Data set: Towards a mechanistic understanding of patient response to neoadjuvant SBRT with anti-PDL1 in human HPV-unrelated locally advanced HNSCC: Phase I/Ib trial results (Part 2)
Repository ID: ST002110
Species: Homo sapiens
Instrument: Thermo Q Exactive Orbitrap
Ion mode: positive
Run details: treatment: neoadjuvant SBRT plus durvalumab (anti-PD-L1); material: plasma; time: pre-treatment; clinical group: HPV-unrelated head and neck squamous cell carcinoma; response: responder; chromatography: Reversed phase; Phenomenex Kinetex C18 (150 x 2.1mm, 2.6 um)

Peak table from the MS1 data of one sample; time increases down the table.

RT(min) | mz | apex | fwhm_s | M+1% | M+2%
3.27 | 182.985 | 7.9e3 | 18 | - | -
3.27 | 820.525 | 7.5e3 | 2 | 32 | -
3.27 | 140.904 | 6.9e3 | 18 | - | -
3.27 | 628.194 | 6.2e3 | 2 | - | -
3.27 | 544.340 | 6.0e3 | 2 | - | -
3.27 | 148.993 | 5.9e3 | 18 | - | -
3.27 | 216.923 | 5.9e3 | 7 | - | -
3.27 | 558.295 | 5.0e3 | 11 | - | -
3.27 | 196.865 | 4.8e3 | 4 | - | -
3.27 | 610.309 | 3.9e3 | 5 | - | -
3.27 | 697.525 | 3.1e3 | 20 | - | -
3.27 | 282.168 | 2.9e3 | 23 | - | -
3.27 | 582.262 | 2.7e3 | 3 | - | -
3.27 | 206.894 | 2.7e3 | 8 | - | -
3.27 | 735.571 | 2.4e3 | 16 | - | -
3.27 | 526.347 | 2.2e3 | 7 | - | -
3.27 | 221.870 | 1.8e3 | 5 | - | -
3.27 | 144.924 | 1.7e3 | 3 | - | -
3.28 | 203.933 | 9.4e3 | 15 | - | -
3.28 | 154.990 | 5.2e3 | 24 | - | -
3.28 | 190.902 | 4.2e3 | 7 | - | -
3.28 | 198.862 | 4.1e3 | 12 | - | -
3.28 | 642.246 | 3.9e3 | 9 | - | -
3.28 | 482.404 | 2.6e3 | 4 | - | -
3.28 | 868.542 | 2.5e3 | 13 | - | -
3.28 | 112.519 | 2.5e3 | 4 | - | -
3.28 | 218.919 | 2.0e3 | 5 | - | -
3.28 | 272.258 | 1.5e3 | 8 | - | -
3.29 | 94.052 | 4.3e3 | 7 | - | -
3.29 | 177.113 | 3.0e3 | 9 | - | -
3.29 | 86.060 | 2.7e3 | 5 | - | -
3.29 | 208.891 | 2.3e3 | 10 | - | -
3.29 | 90.055 | 1.7e3 | 6 | - | -
3.29 | 660.236 | 1.6e3 | 4 | - | -
3.30 | 81.045 | 2.9e5 | 2 | 4 | -
3.30 | 113.071 | 1.8e5 | 2 | 5 | -
3.30 | 140.082 | 1.6e5 | 2 | 7 | -
3.30 | 99.055 | 1.4e5 | 2 | - | -
3.30 | 100.063 | 1.0e5 | 5 | - | -
3.30 | 84.064 | 8.3e4 | 17 | - | -
3.30 | 85.040 | 8.3e4 | 3 | - | -
3.30 | 163.098 | 6.4e4 | 4 | 10 | -
3.30 | 98.071 | 6.1e4 | 2 | - | -
3.30 | 95.060 | 5.8e4 | 2 | - | -
3.30 | 179.093 | 4.6e4 | 2 | - | -
3.30 | 122.071 | 4.4e4 | 3 | - | -
3.30 | 71.060 | 3.6e4 | 2 | - | -
3.30 | 97.076 | 3.4e4 | 5 | - | -
3.30 | 124.051 | 3.1e4 | 3 | - | -
3.30 | 138.066 | 3.0e4 | 3 | - | -
3.30 | 72.068 | 2.9e4 | 5 | - | -
3.30 | 136.087 | 2.8e4 | 5 | 7 | -
3.30 | 120.056 | 2.1e4 | 2 | - | -
3.30 | 96.056 | 1.8e4 | 3 | - | -
3.30 | 161.082 | 1.8e4 | 5 | - | -
3.30 | 117.066 | 1.7e4 | 5 | - | -
3.30 | 110.071 | 1.7e4 | 2 | - | -
3.30 | 68.050 | 1.6e4 | 5 | - | -
3.30 | 152.082 | 1.5e4 | 4 | - | -
3.30 | 72.044 | 1.5e4 | 5 | - | -
3.30 | 100.039 | 1.3e4 | 2 | - | -
3.30 | 108.056 | 1.3e4 | 6 | - | -
3.30 | 98.047 | 1.2e4 | 5 | - | -
3.30 | 85.084 | 1.2e4 | 6 | - | -
3.30 | 148.087 | 1.1e4 | 5 | - | -
3.30 | 175.098 | 1.0e4 | 3 | - | -
3.30 | 75.055 | 1.0e4 | 5 | - | -
3.30 | 149.082 | 9.9e3 | 3 | - | -
3.30 | 135.079 | 9.9e3 | 5 | - | -
3.30 | 107.060 | 9.3e3 | 8 | - | -
3.30 | 96.068 | 9.0e3 | 10 | - | -
3.30 | 109.076 | 8.4e3 | 3 | - | -
3.30 | 134.071 | 8.3e3 | 4 | - | -
3.30 | 165.077 | 8.1e3 | 7 | - | -
3.30 | 76.039 | 8.1e3 | 2 | - | -
3.30 | 154.097 | 7.9e3 | 8 | - | -
3.30 | 121.063 | 7.7e3 | 7 | - | -
3.30 | 87.055 | 7.4e3 | 2 | - | -
3.30 | 159.076 | 6.8e3 | 10 | - | -
3.30 | 82.053 | 6.4e3 | 4 | - | -
3.30 | 111.055 | 6.2e3 | 3 | - | -
3.30 | 153.090 | 5.6e3 | 10 | - | -
3.30 | 139.074 | 5.6e3 | 5 | - | -
3.30 | 97.063 | 5.6e3 | 8 | - | -
3.30 | 193.108 | 5.5e3 | 8 | - | -
3.30 | 131.082 | 5.4e3 | 7 | - | -
3.30 | 150.066 | 5.1e3 | 12 | - | -
3.30 | 206.103 | 5.1e3 | 8 | - | -
3.30 | 200.093 | 5.1e3 | 2 | - | -
3.30 | 123.055 | 4.6e3 | 5 | - | -
3.30 | 126.066 | 4.4e3 | 4 | - | -
3.30 | 112.063 | 4.4e3 | 11 | - | -
3.30 | 115.050 | 3.9e3 | 6 | - | -
3.30 | 174.090 | 3.9e3 | 7 | - | -
3.30 | 79.029 | 3.8e3 | 6 | - | -
3.30 | 123.079 | 3.0e3 | 8 | - | -
3.30 | 544.325 | 2.6e3 | 7 | - | -
3.30 | 102.055 | 2.5e3 | 18 | - | -
3.30 | 164.143 | 2.4e3 | 23 | - | -
3.30 | 178.159 | 1.9e3 | 3 | - | -
3.30 | 220.119 | 1.8e3 | 3 | - | -
3.30 | 137.082 | 1.0e4 | 5 | - | -
3.30 | 132.055 | 4.1e3 | 11 | - | -
3.30 | 214.253 | 2.8e3 | 16 | - | -
3.30 | 763.596 | 2.7e3 | 10 | - | -
3.30 | 125.107 | 2.5e3 | 10 | - | -
3.30 | 888.523 | 2.1e3 | 7 | - | -
3.30 | 279.159 | 2.0e3 | 8 | - | -
3.30 | 129.102 | 1.6e3 | 5 | - | -
3.31 | 429.372 | 7.0e3 | 7 | 28 | -
3.31 | 225.138 | 1.8e3 | 7 | - | -
3.32 | 248.169 | 2.9e3 | 22 | - | -
3.32 | 809.082 | 2.3e3 | 5 | - | -
3.32 | 112.112 | 1.5e3 | 6 | - | -
3.32 | 523.348 | 1.4e3 | 6 | - | -
3.33 | 181.930 | 3.7e3 | 6 | - | -
3.33 | 187.071 | 2.3e3 | 5 | - | -
3.33 | 496.338 | 2.0e3 | 4 | - | -
3.33 | 132.102 | 1.6e3 | 4 | - | -
3.34 | 188.978 | 1.6e3 | 3 | - | -
3.35 | 140.082 | 1.1e5 | 2 | - | -
3.35 | 99.055 | 5.2e4 | 2 | - | -
3.35 | 84.057 | 9.4e3 | 14 | - | -
3.35 | 177.077 | 4.5e3 | 10 | - | -
3.35 | 155.118 | 4.4e3 | 8 | - | -
3.35 | 185.988 | 2.0e3 | 10 | - | -
3.36 | 179.093 | 3.9e4 | 2 | - | -
3.36 | 512.385 | 2.2e4 | 4 | 26 | -
3.36 | 110.020 | 1.9e4 | 24 | - | -
3.36 | 862.510 | 1.1e4 | 11 | - | -
3.36 | 160.074 | 8.4e3 | 3 | - | -
3.36 | 505.284 | 7.7e3 | 4 | - | -
3.36 | 135.066 | 7.4e3 | 6 | - | -
3.36 | 218.103 | 6.4e3 | 3 | - | -
3.36 | 486.361 | 6.1e3 | 4 | - | -
3.36 | 202.108 | 5.3e3 | 9 | - | -
3.36 | 147.066 | 5.3e3 | 5 | - | -
3.36 | 171.943 | 5.2e3 | 20 | - | -
3.36 | 213.983 | 4.5e3 | 17 | - | -
3.36 | 200.093 | 4.5e3 | 7 | - | -
3.36 | 150.103 | 4.2e3 | 5 | - | -
3.36 | 133.063 | 3.5e3 | 7 | - | -
3.36 | 867.543 | 3.5e3 | 10 | - | -
3.36 | 135.084 | 3.2e3 | 23 | - | -
3.36 | 758.567 | 3.2e3 | 6 | - | -
3.36 | 753.559 | 2.9e3 | 12 | - | -
3.36 | 254.247 | 2.6e3 | 21 | - | -
3.36 | 167.101 | 2.4e3 | 7 | - | -
3.36 | 872.539 | 2.0e3 | 6 | - | -
3.36 | 394.352 | 1.7e3 | 11 | - | -
3.36 | 288.633 | 1.7e3 | 6 | - | -
3.36 | 366.373 | 1.9e4 | 3 | 28 | -
3.36 | 293.098 | 1.9e3 | 3 | - | -
3.36 | 787.661 | 1.7e3 | 4 | - | -
3.37 | 105.953 | 1.3e5 | 3 | - | -
3.37 | 904.479 | 2.7e3 | 4 | - | -
3.37 | 268.263 | 2.7e3 | 24 | - | -
3.37 | 173.941 | 2.4e3 | 9 | - | -
3.37 | 766.535 | 1.8e3 | 10 | - | -
3.38 | 284.294 | 3.4e3 | 4 | - | -
3.39 | 484.354 | 1.1e5 | 4 | 31 | -
3.39 | 411.265 | 7.7e4 | 4 | 25 | 4
3.39 | 489.310 | 5.3e4 | 4 | 28 | 6
3.39 | 467.328 | 4.5e3 | 3 | - | -
3.39 | 219.873 | 2.4e3 | 17 | - | -
3.39 | 833.649 | 2.1e3 | 7 | - | -
3.40 | 167.093 | 4.6e3 | 14 | - | -
3.41 | 226.216 | 3.7e3 | 9 | - | -
3.41 | 139.050 | 2.1e3 | 11 | - | -
3.41 | 252.174 | 1.8e3 | 13 | - | -
3.41 | 120.025 | 1.6e3 | 5 | - | -
3.41 | 167.998 | 1.6e3 | 3 | - | -
3.42 | 105.953 | 1.8e5 | 2 | 2 | -
3.42 | 310.310 | 4.1e4 | 3 | 18 | -
3.42 | 158.998 | 2.1e4 | 19 | - | -
3.42 | 160.996 | 8.5e3 | 32 | - | -
3.42 | 240.121 | 8.2e3 | 36 | - | -
3.42 | 122.924 | 7.4e3 | 8 | - | -
3.42 | 139.915 | 7.3e3 | 13 | - | -
3.42 | 752.558 | 5.7e3 | 11 | - | -
3.42 | 136.062 | 4.7e3 | 20 | - | -
3.42 | 145.127 | 4.4e3 | 10 | - | -
3.42 | 144.837 | 3.8e3 | 4 | - | -
3.42 | 106.950 | 3.6e3 | 13 | - | -
3.42 | 144.934 | 3.5e3 | 5 | - | -
3.42 | 814.625 | 2.9e3 | 10 | - | -
3.42 | 205.017 | 2.9e3 | 22 | - | -
3.42 | 468.419 | 2.5e3 | 14 | - | -
3.42 | 112.519 | 2.5e3 | 6 | - | -
3.42 | 125.084 | 2.1e3 | 13 | - | -
3.42 | 72.081 | 1.7e3 | 4 | - | -
3.42 | 254.190 | 1.5e3 | 6 | - | -
3.43 | 133.530 | 3.5e3 | 15 | - | -
3.43 | 130.533 | 2.7e3 | 26 | - | -
3.43 | 137.025 | 2.4e3 | 21 | - | -
3.43 | 526.377 | 2.1e3 | 6 | - | -
3.43 | 824.555 | 2.0e3 | 5 | - | -
3.44 | 81.045 | 9.7e4 | 2 | - | -
3.44 | 200.070 | 3.8e3 | 10 | - | -
3.44 | 112.020 | 2.1e3 | 4 | - | -
3.45 | 171.149 | 2.8e4 | 64 | - | -
3.45 | 114.091 | 1.4e4 | 45 | - | -
3.45 | 104.959 | 7.9e3 | 17 | - | -
3.45 | 368.425 | 7.8e3 | 11 | - | -
3.45 | 240.232 | 2.9e3 | 24 | - | -
3.45 | 226.035 | 2.8e3 | 16 | - | -
3.45 | 744.588 | 2.5e3 | 18 | - | -
3.46 | 821.528 | 3.3e3 | 4 | - | -
3.46 | 438.378 | 2.2e3 | 10 | - | -
3.46 | 132.102 | 1.6e3 | 4 | - | -
3.47 | 638.336 | 6.0e4 | 3 | 32 | -
3.47 | 724.258 | 3.5e4 | 2 | 36 | 44
3.47 | 643.291 | 2.6e4 | 3 | 39 | -
3.47 | 659.266 | 6.5e3 | 3 | - | -
3.47 | 145.030 | 2.4e3 | 8 | - | -
3.48 | 666.367 | 3.6e4 | 3 | 40 | -
3.48 | 369.351 | 3.2e4 | 8 | 29 | -
3.48 | 621.309 | 2.7e4 | 3 | 32 | -
3.48 | 99.055 | 2.6e4 | 2 | - | -
3.48 | 694.399 | 4.5e3 | 2 | 53 | -
3.48 | 305.303 | 4.7e3 | 10 | - | -
3.48 | 601.485 | 3.8e3 | 13 | - | -
3.48 | 431.351 | 2.1e3 | 8 | - | -
3.49 | 730.537 | 1.9e3 | 2 | - | -
3.50 | 336.326 | 9.7e3 | 3 | - | -
3.50 | 837.618 | 2.5e3 | 8 | - | -
3.50 | 131.956 | 2.1e3 | 3 | - | -
3.50 | 112.020 | 2.0e3 | 8 | - | -
3.50 | 213.142 | 1.8e3 | 4 | - | -
3.50 | 544.340 | 1.8e3 | 5 | - | -
3.51 | 132.035 | 6.3e3 | 6 | - | -
3.51 | 137.082 | 4.0e3 | 6 | - | -
3.51 | 187.126 | 3.0e3 | 14 | - | -
3.51 | 369.428 | 2.6e3 | 8 | - | -
3.53 | 81.045 | 1.2e5 | 2 | - | -
3.53 | 140.082 | 6.2e4 | 2 | - | -
3.53 | 99.055 | 4.6e4 | 2 | - | -
3.53 | 95.060 | 2.8e4 | 2 | - | -
3.53 | 98.071 | 2.1e4 | 2 | - | -
3.53 | 71.060 | 1.5e4 | 3 | - | -
3.53 | 96.056 | 5.9e3 | 2 | - | -
3.53 | 109.076 | 5.5e3 | 6 | - | -
3.53 | 85.076 | 4.7e3 | 4 | - | -
3.53 | 175.098 | 4.6e3 | 6 | - | -
3.53 | 143.118 | 3.6e3 | 14 | - | -
3.53 | 118.050 | 2.8e3 | 9 | - | -
3.53 | 104.952 | 1.5e3 | 5 | - | -
3.54 | 105.953 | 1.3e5 | 10 | - | -
3.54 | 136.022 | 2.4e4 | 23 | - | -
3.54 | 125.090 | 1.8e4 | 48 | - | -
3.54 | 226.180 | 4.7e3 | 5 | - | -
3.54 | 550.627 | 3.7e3 | 15 | - | -
3.54 | 148.112 | 3.4e3 | 21 | - | -
3.54 | 148.987 | 3.0e3 | 28 | - | -
3.54 | 299.110 | 2.6e3 | 15 | - | -
3.54 | 102.055 | 2.3e3 | 5 | - | -
3.54 | 228.232 | 2.3e3 | 14 | - | -
3.54 | 296.294 | 1.9e3 | 11 | - | -
3.54 | 93.057 | 1.9e3 | 43 | - | -
3.54 | 131.082 | 1.9e3 | 6 | - | -
3.54 | 526.430 | 1.6e3 | 7 | - | -
3.54 | 234.040 | 1.5e3 | 5 | - | -
3.54 | 234.170 | 1.4e3 | 2 | - | -
3.54 | 171.100 | 2.8e4 | 51 | - | -
3.54 | 139.915 | 9.8e3 | 4 | - | -
3.54 | 173.078 | 9.1e3 | 7 | - | -
3.54 | 250.177 | 6.6e3 | 4 | - | -
3.54 | 233.110 | 5.4e3 | 10 | - | -
3.54 | 158.154 | 5.0e3 | 10 | - | -
3.54 | 79.990 | 4.9e3 | 3 | - | -
3.54 | 112.896 | 4.6e3 | 5 | - | -
3.54 | 112.519 | 3.6e3 | 2 | - | -
3.54 | 252.174 | 2.9e3 | 6 | - | -
3.54 | 91.006 | 2.2e3 | 4 | - | -
3.54 | 468.389 | 2.1e3 | 5 | - | -
3.54 | 274.273 | 2.1e3 | 9 | - | -
3.54 | 293.097 | 1.9e3 | 5 | - | -
3.54 | 298.346 | 1.9e3 | 6 | - | -
3.54 | 123.100 | 1.4e3 | 4 | - | -
3.54 | 116.070 | 1.3e3 | 4 | - | -
3.55 | 140.991 | 4.2e3 | 18 | - | -
3.55 | 144.941 | 2.7e3 | 7 | - | -
3.55 | 107.070 | 2.0e3 | 5 | - | -
3.56 | 144.934 | 2.7e3 | 4 | - | -
3.56 | 748.526 | 2.0e3 | 5 | - | -
3.56 | 254.190 | 1.8e3 | 5 | - | -
3.57 | 244.190 | 3.6e3 | 22 | - | -
3.57 | 735.572 | 1.9e3 | 4 | - | -
3.57 | 290.074 | 1.9e3 | 6 | - | -
3.57 | 212.164 | 1.4e3 | 3 | - | -
3.58 | 113.071 | 8.4e4 | 3 | 5 | -
3.58 | 71.060 | 1.1e4 | 2 | - | -
3.58 | 228.196 | 1.0e4 | 22 | - | -
3.58 | 359.240 | 5.4e3 | 3 | - | -
3.58 | 213.983 | 4.7e3 | 8 | - | -
3.58 | 375.214 | 3.2e3 | 5 | - | -
3.58 | 174.090 | 3.0e3 | 9 | - | -
3.58 | 114.066 | 2.8e3 | 4 | - | -
3.58 | 214.180 | 2.7e3 | 16 | - | -
3.58 | 482.404 | 2.1e3 | 7 | - | -
3.58 | 115.123 | 1.8e3 | 8 | - | -
3.59 | 81.045 | 1.2e5 | 2 | - | -
3.59 | 140.082 | 5.8e4 | 2 | - | -
3.59 | 99.055 | 4.8e4 | 2 | - | -
3.59 | 179.093 | 2.8e4 | 2 | - | -
3.59 | 95.060 | 2.6e4 | 2 | - | -
3.59 | 98.071 | 2.5e4 | 3 | - | -
3.59 | 136.087 | 1.5e4 | 4 | - | -
3.59 | 84.044 | 1.4e4 | 40 | - | -
3.59 | 215.983 | 1.4e4 | 11 | - | -
3.59 | 152.082 | 1.0e4 | 3 | - | -
3.59 | 120.055 | 8.6e3 | 2 | - | -
3.59 | 611.184 | 7.7e3 | 10 | - | -
3.59 | 612.182 | 7.4e3 | 10 | 28 | -
3.59 | 148.087 | 6.5e3 | 7 | - | -
3.59 | 884.606 | 6.4e3 | 5 | 68 | -
3.59 | 863.627 | 4.5e3 | 5 | - | -
3.59 | 821.528 | 3.4e3 | 3 | - | -
3.59 | 94.053 | 3.2e3 | 3 | - | -
3.59 | 758.565 | 2.8e3 | 4 | - | -
3.59 | 759.636 | 2.8e3 | 7 | - | -
3.59 | 157.988 | 2.6e3 | 11 | - | -
3.59 | 112.519 | 2.3e3 | 4 | - | -
3.59 | 212.201 | 2.0e3 | 10 | - | -
3.59 | 79.042 | 1.9e3 | 10 | - | -
3.59 | 239.149 | 1.9e3 | 5 | - | -
3.59 | 770.565 | 1.7e3 | 4 | - | -
3.59 | 198.017 | 1.7e3 | 5 | - | -
3.59 | 199.015 | 1.6e3 | 2 | - | -
3.59 | 257.168 | 1.5e3 | 6 | - | -
3.59 | 130.097 | 1.3e3 | 4 | - | -
3.60 | 110.522 | 2.3e3 | 12 | - | -
3.60 | 120.025 | 3.5e3 | 11 | - | -
3.60 | 185.007 | 2.2e3 | 7 | - | -
3.60 | 560.092 | 1.7e3 | 6 | - | -
3.61 | 862.624 | 6.6e3 | 5 | - | -
3.61 | 103.095 | 2.6e3 | 3 | - | -
3.61 | 140.996 | 2.3e3 | 12 | - | -
3.62 | 111.020 | 5.3e4 | 21 | 3 | -
3.62 | 794.061 | 4.8e3 | 2 | - | -
3.62 | 90.507 | 4.0e3 | 6 | - | -
3.62 | 176.953 | 3.0e3 | 12 | - | -
3.62 | 184.133 | 1.8e3 | 8 | - | -
3.62 | 221.994 | 1.7e3 | 5 | - | -
3.63 | 536.165 | 4.4e4 | 6 | 44 | 34
3.63 | 610.183 | 1.7e4 | 10 | - | -
3.63 | 557.094 | 1.5e4 | 5 | 49 | 37
3.63 | 217.979 | 9.3e3 | 10 | - | -
3.63 | 814.687 | 4.0e3 | 6 | - | -
3.63 | 757.620 | 1.8e3 | 5 | - | -
3.63 | 182.018 | 1.8e3 | 5 | - | -
3.63 | 185.988 | 1.7e3 | 12 | - | -
3.63 | 109.022 | 1.0e3 | 4 | - | -
3.64 | 91.006 | 2.6e3 | 4 | - | -
3.64 | 158.986 | 2.6e3 | 6 | - | -
3.64 | 184.073 | 2.0e3 | 10 | - | -
3.64 | 138.995 | 1.8e3 | 7 | - | -
3.64 | 224.011 | 1.8e3 | 8 | - | -
3.64 | 121.023 | 1.6e3 | 4 | - | -
3.65 | 195.993 | 3.2e3 | 11 | - | -
3.65 | 807.068 | 3.2e3 | 9 | - | -
3.65 | 786.656 | 1.9e3 | 6 | - | -
3.66 | 781.556 | 2.2e3 | 12 | - | -
3.66 | 751.545 | 2.2e3 | 6 | - | -
3.66 | 783.068 | 2.1e3 | 6 | - | -
3.66 | 200.093 | 4.5e3 | 4 | - | -
3.66 | 224.988 | 3.2e3 | 8 | - | -
3.66 | 225.138 | 2.6e3 | 11 | - | -
3.66 | 796.619 | 2.5e3 | 3 | - | -
3.66 | 143.981 | 2.5e3 | 11 | - | -
3.66 | 112.021 | 2.4e3 | 4 | - | -
3.66 | 188.978 | 1.8e3 | 4 | - | -
3.66 | 147.076 | 1.8e3 | 4 | - | -
3.66 | 792.551 | 1.7e3 | 5 | - | -
3.66 | 254.190 | 1.7e3 | 5 | - | -
3.66 | 690.562 | 1.4e3 | 3 | - | -
3.66 | 216.986 | 1.3e3 | 3 | - | -
3.66 | 72.081 | 1.3e3 | 3 | - | -
3.67 | 174.957 | 8.0e3 | 10 | - | -
3.68 | 569.340 | 2.6e3 | 8 | - | -
3.68 | 133.033 | 2.1e3 | 11 | - | -
3.68 | 218.978 | 2.0e3 | 9 | - | -
3.69 | 81.045 | 1.3e5 | 2 | - | -
3.69 | 140.082 | 9.6e4 | 2 | - | -
3.69 | 163.098 | 3.4e4 | 4 | - | -
3.69 | 179.093 | 3.2e4 | 3 | - | -
3.69 | 122.071 | 2.2e4 | 3 | - | -
3.69 | 98.071 | 2.1e4 | 2 | - | -
3.69 | 110.071 | 1.2e4 | 5 | - | -
3.69 | 137.082 | 9.6e3 | 3 | - | -
3.69 | 120.055 | 9.2e3 | 4 | - | -
3.69 | 109.076 | 6.3e3 | 2 | - | -
3.69 | 793.558 | 5.1e3 | 7 | - | -
3.69 | 85.076 | 4.7e3 | 5 | - | -
3.69 | 841.527 | 3.6e3 | 6 | 83 | -
3.69 | 812.671 | 2.9e3 | 6 | - | -
3.69 | 99.092 | 2.9e3 | 4 | - | -
3.69 | 753.560 | 2.2e3 | 7 | - | -
3.69 | 807.634 | 1.9e3 | 3 | - | -
3.69 | 104.024 | 1.7e3 | 4 | - | -
